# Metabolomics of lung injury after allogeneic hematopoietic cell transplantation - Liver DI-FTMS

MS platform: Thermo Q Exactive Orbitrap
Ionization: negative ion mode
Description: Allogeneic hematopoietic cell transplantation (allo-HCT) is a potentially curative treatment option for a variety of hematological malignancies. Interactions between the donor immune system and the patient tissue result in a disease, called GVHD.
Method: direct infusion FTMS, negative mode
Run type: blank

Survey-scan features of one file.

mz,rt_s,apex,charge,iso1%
1366.831,53,2.9e3,-,-
1203.922,81,4.2e3,-,-
768.958,81,4.0e3,-,-
992.927,81,3.0e3,-,-
848.926,81,2.9e3,-,-
1168.916,81,2.8e3,-,-
720.941,87,3.5e3,-,-
1159.931,87,2.9e3,-,-
220.147,92,3.7e4,-,-
1134.931,92,4.1e3,-,-
1058.918,92,3.9e3,-,-
926.935,92,2.8e3,-,-
283.265,98,7.4e4,-,-
1404.802,103,1.4e6,-,-
1305.811,103,2.9e5,-,-
1371.803,103,2.5e5,-,-
737.588,103,1.5e5,-,-
1339.812,103,1.3e5,-,-
1218.818,103,9.0e4,-,-
1172.823,103,7.7e4,-,-
901.365,103,4.2e4,-,-
1153.829,103,2.5e4,-,-
1224.921,103,2.5e4,-,-
621.159,103,1.2e4,-,-
1239.819,109,1.7e5,1,121
1252.820,109,1.4e5,-,-
1236.804,109,6.6e4,-,-
1158.928,109,3.1e4,-,-
737.754,109,3.0e4,-,-
1224.820,109,2.9e4,-,-
682.941,109,2.0e4,-,-
835.561,109,1.9e4,-,-
1454.699,109,1.8e4,-,-
851.511,109,1.7e4,-,-
819.567,109,1.3e4,-,-
1339.813,126,2.9e5,-,-
457.394,126,4.5e4,-,-
787.577,131,1.0e7,1,43
919.332,131,7.1e6,1,57
903.337,131,5.7e6,1,59
740.548,131,4.2e6,1,42
735.583,131,2.5e6,1,50
563.363,131,2.2e6,1,28
1504.796,131,1.7e6,-,-
828.564,131,1.4e6,1,42
790.577,131,1.3e6,1,19
772.611,131,1.3e6,1,43
922.332,131,1.3e6,1,26
410.222,131,1.1e6,1,18
906.337,131,1.0e6,1,27
846.736,131,7.0e5,1,51
719.588,131,6.8e5,1,41
485.339,131,6.7e5,1,19
887.342,131,6.2e5,1,54
753.543,131,5.8e5,1,40
786.571,131,5.8e5,1,6
849.568,131,5.0e5,1,38
715.614,131,4.3e5,1,40
702.488,131,4.3e5,1,34
319.241,131,4.2e5,1,14
1017.839,131,4.0e5,1,64
709.553,131,3.6e5,1,38
981.323,131,3.5e5,1,62
622.521,131,3.4e5,1,33
291.210,131,2.9e5,1,13
965.328,131,2.5e5,1,59
739.542,131,2.3e5,-,-
291.200,131,1.5e5,-,-
699.619,131,1.3e5,1,40
625.353,131,1.2e5,1,31
562.356,131,1.1e5,-,-
1493.155,131,1.1e5,1,75
1187.609,131,1.1e5,1,85
905.604,131,1.1e5,1,51
1159.577,131,1.1e5,1,69
838.515,131,1.1e5,1,45
797.573,131,1.0e5,1,49
814.596,131,1.0e5,1,42
513.370,131,9.8e4,1,26
1488.190,131,9.1e4,1,87
869.627,131,8.7e4,1,53
946.351,131,8.5e4,1,59
1001.844,131,8.3e4,1,82
1539.801,131,8.3e4,1,105
1315.970,131,8.1e4,1,71
1447.725,131,8.0e4,1,74
1203.604,131,8.0e4,1,70
1354.709,131,7.9e4,-,-
1001.382,131,7.8e4,1,54
827.558,131,7.6e4,-,-
1424.808,131,7.5e4,-,-
305.216,131,7.4e4,-,-
1294.585,131,7.4e4,1,85
691.556,131,7.3e4,1,47
930.356,131,7.1e4,1,52
901.366,131,6.8e4,1,71
733.567,131,6.7e4,1,48
1431.730,131,6.5e4,1,76
651.389,131,6.4e4,-,-
1334.722,131,6.3e4,-,-
899.350,131,6.2e4,1,59
1316.973,131,6.1e4,-,-
834.601,131,6.0e4,1,50
739.442,131,5.7e4,-,-
695.416,131,5.7e4,-,-
1175.572,131,5.6e4,1,81
1324.915,131,5.4e4,-,-
413.223,131,5.2e4,-,-
202.080,131,5.0e4,-,-
771.605,131,5.0e4,-,-
383.127,131,5.0e4,-,-
1115.801,131,4.9e4,1,73
293.176,131,4.9e4,-,-
1370.704,131,4.7e4,-,-
1071.849,131,4.6e4,-,-
1268.940,131,4.6e4,1,64
607.363,131,4.5e4,-,-
1276.739,131,4.4e4,-,-
845.729,131,4.2e4,-,-
703.593,131,4.2e4,-,-
1342.731,131,4.2e4,-,-
783.469,131,4.1e4,-,-
1556.792,131,4.1e4,-,-
489.278,131,4.1e4,-,-
1070.818,131,4.0e4,-,-
1441.161,131,4.0e4,-,-
762.602,131,3.9e4,1,74
827.495,131,3.7e4,-,-
1543.722,131,3.6e4,-,-
951.358,131,3.4e4,-,-
196.895,131,3.4e4,-,-
645.413,131,3.4e4,-,-
1444.722,131,3.3e4,-,-
938.616,131,3.3e4,-,-
818.490,131,3.1e4,-,-
848.561,131,3.1e4,-,-
1525.218,131,3.1e4,1,80
764.479,131,3.1e4,-,-
1426.805,131,2.9e4,-,-
1263.976,131,2.8e4,-,-
958.941,131,2.8e4,-,-
1310.741,131,2.7e4,-,-
1369.701,131,2.7e4,-,-
926.531,131,2.6e4,-,-
229.834,131,2.5e4,-,-
781.579,131,2.5e4,-,-
1436.699,131,2.5e4,-,-
1390.907,131,2.5e4,-,-
1524.903,131,2.4e4,-,-
1032.098,131,2.4e4,-,-
785.475,131,2.3e4,-,-
666.511,136,1.9e5,1,38
513.334,136,6.7e4,-,-
1278.590,136,6.4e4,1,92
737.549,136,5.0e4,-,-
751.578,136,4.9e4,1,46
564.353,136,3.5e4,-,-
494.954,136,3.4e4,-,-
1358.917,136,3.2e4,-,-
429.362,136,3.0e4,-,-
398.307,136,3.0e4,-,-
1474.797,136,2.9e4,-,-
1458.809,136,2.8e4,-,-
717.572,136,2.8e4,-,-
1046.114,136,2.7e4,-,-
1326.811,136,2.7e4,-,-
1041.829,136,2.6e4,-,-
1080.904,136,2.6e4,-,-
702.413,136,2.6e4,-,-
1410.735,136,2.5e4,-,-
747.619,136,2.2e4,-,-
1492.797,136,2.2e4,-,-
1540.184,142,1.4e5,1,73
1162.830,142,1.2e5,1,62
997.870,142,5.4e4,1,80
329.153,142,4.7e4,-,-
841.596,142,4.0e4,-,-
1358.816,142,3.9e4,-,-
1576.161,142,3.9e4,1,57
752.537,142,3.6e4,-,-
1456.798,142,3.3e4,-,-
1396.744,142,3.1e4,-,-
1004.067,142,3.1e4,-,-
917.957,142,3.0e4,-,-
484.332,142,3.0e4,-,-
1300.095,142,2.9e4,-,-
1477.730,142,2.8e4,-,-
960.004,142,2.7e4,-,-
1378.729,142,2.6e4,-,-
990.051,142,2.5e4,-,-
173.442,147,6.4e4,-,-
1524.801,147,5.6e4,-,-
1587.690,147,5.3e4,1,115
1487.696,147,5.1e4,-,-
1454.701,147,4.2e4,-,-
1577.724,147,2.4e4,-,-
231.069,147,2.3e4,-,-
412.219,153,3.1e5,-,-
803.572,153,3.0e5,1,37
579.357,153,1.2e5,-,-
321.238,153,9.9e4,-,-
277.185,153,9.3e4,-,-
581.355,153,3.5e4,-,-
819.567,158,4.0e4,-,-
788.605,158,3.0e4,-,-
197.976,158,2.5e4,-,-
835.562,163,5.4e4,-,-
805.578,174,2.0e4,-,-
1382.824,174,1.9e4,-,-
1443.728,174,1.6e4,-,-
1536.693,180,2.5e4,-,-
1390.736,180,1.5e4,-,-
1224.751,185,1.6e4,-,-
1436.713,185,1.6e4,-,-
202.080,190,2.6e4,-,-
1425.811,223,1.4e4,-,-
1170.929,228,1.4e4,-,-
958.925,234,1.9e4,-,-
1426.805,239,1.7e4,-,-
1548.809,239,1.6e4,-,-
1131.839,239,1.6e4,-,-
1026.342,239,1.4e4,-,-
1465.823,245,1.8e4,-,-
1332.830,250,1.5e4,-,-
1443.728,250,1.4e4,-,-
1432.824,255,1.6e4,-,-
279.978,261,1.3e4,-,-
1554.696,266,1.8e4,-,-
1206.819,266,1.3e4,-,-
1238.800,272,1.9e4,-,-
1490.731,272,1.7e4,-,-
908.344,272,1.4e4,-,-
231.069,277,1.6e4,-,-
1477.730,277,1.5e4,-,-
1453.694,277,1.4e4,-,-
1504.795,282,1.0e6,-,-
1356.705,282,1.6e4,-,-
1590.724,282,1.5e4,-,-
1482.818,288,1.7e4,-,-
1390.737,288,1.5e4,-,-
851.575,288,1.4e4,-,-
1492.796,288,1.4e4,-,-
1358.916,293,2.4e4,-,-
1436.713,293,2.1e4,-,-
300.973,293,1.8e4,-,-
817.551,293,1.7e4,-,-
660.940,293,1.6e4,-,-
1536.690,293,1.5e4,-,-
998.873,293,1.5e4,-,-
1220.831,293,1.4e4,-,-
899.350,293,1.4e4,-,-
1587.807,293,1.3e4,-,-
1000.936,293,1.2e4,-,-
1274.816,299,1.8e4,-,-
824.557,299,1.5e4,-,-
1203.603,299,1.4e4,-,-
1458.909,299,1.3e4,-,-
1332.830,310,1.6e4,-,-
173.442,315,4.1e4,-,-
1458.810,315,1.4e4,-,-
1258.907,326,1.2e4,-,-
202.080,337,3.3e4,-,-
1468.782,337,1.5e4,-,-
1508.799,337,1.5e4,-,-
1470.697,353,1.1e4,-,-
839.519,358,1.3e4,-,-
1448.728,358,1.3e4,-,-
1220.831,358,1.3e4,-,-
926.935,364,1.5e4,-,-
1554.696,364,1.5e4,-,-
1426.804,369,1.4e4,-,-
734.570,369,1.3e4,-,-
1344.707,369,1.2e4,-,-
1577.724,391,1.4e4,-,-
1159.577,391,1.2e4,-,-
202.080,396,3.2e4,-,-
435.975,396,1.1e4,-,-
1244.713,396,1.0e4,-,-
1258.907,402,1.4e4,-,-
1390.736,402,1.2e4,-,-
1500.905,407,1.5e4,-,-
1578.717,407,1.4e4,-,-
1436.713,407,1.4e4,-,-
1376.697,407,1.4e4,-,-
300.973,407,1.4e4,-,-
1504.795,423,8.1e5,-,-
1587.807,423,1.1e4,-,-
692.946,434,1.1e4,-,-
1504.795,445,7.8e5,-,-
1092.921,445,1.5e4,-,-
1002.931,451,1.4e4,-,-
1131.839,451,1.1e4,-,-
1000.936,456,1.5e4,-,-
1320.903,456,1.2e4,-,-
509.377,461,1.1e4,-,-
1332.830,467,1.2e4,-,-
905.604,472,1.1e4,-,-
1453.694,472,1.1e4,-,-
731.763,478,1.5e4,-,-
951.322,478,1.3e4,-,-
1491.803,478,1.1e4,-,-
1326.811,483,1.4e4,-,-
726.948,483,1.2e4,-,-
1068.939,488,1.4e4,-,-
426.217,488,1.2e4,-,-
1435.719,488,1.1e4,-,-
892.950,488,1.1e4,-,-
1159.932,494,1.3e4,-,-
705.488,499,1.1e4,-,-
509.377,510,1.3e4,-,-
1392.802,510,1.1e4,-,-
218.074,516,1.1e4,-,-
1244.713,516,1.1e4,-,-
312.973,521,1.3e4,-,-
760.950,521,1.3e4,-,-
1504.795,526,7.9e5,-,-
1358.916,526,2.4e4,-,-
1443.728,526,1.5e4,-,-
621.159,526,1.3e4,-,-
1590.894,526,1.2e4,-,-
1536.689,554,1.3e4,-,-
282.983,554,1.2e4,-,-
202.080,559,3.3e4,-,-
1358.915,559,2.4e4,-,-
682.941,559,1.4e4,-,-
1436.713,559,1.3e4,-,-
1220.831,559,1.2e4,-,-
983.329,559,1.2e4,-,-
1224.751,559,1.2e4,-,-
1577.724,559,1.2e4,-,-
1426.805,559,1.2e4,-,-
1458.810,559,1.2e4,-,-
1376.789,564,1.2e4,-,-
702.967,564,1.1e4,-,-
1493.154,586,1.1e4,-,-
1447.725,602,9.7e3,-,-
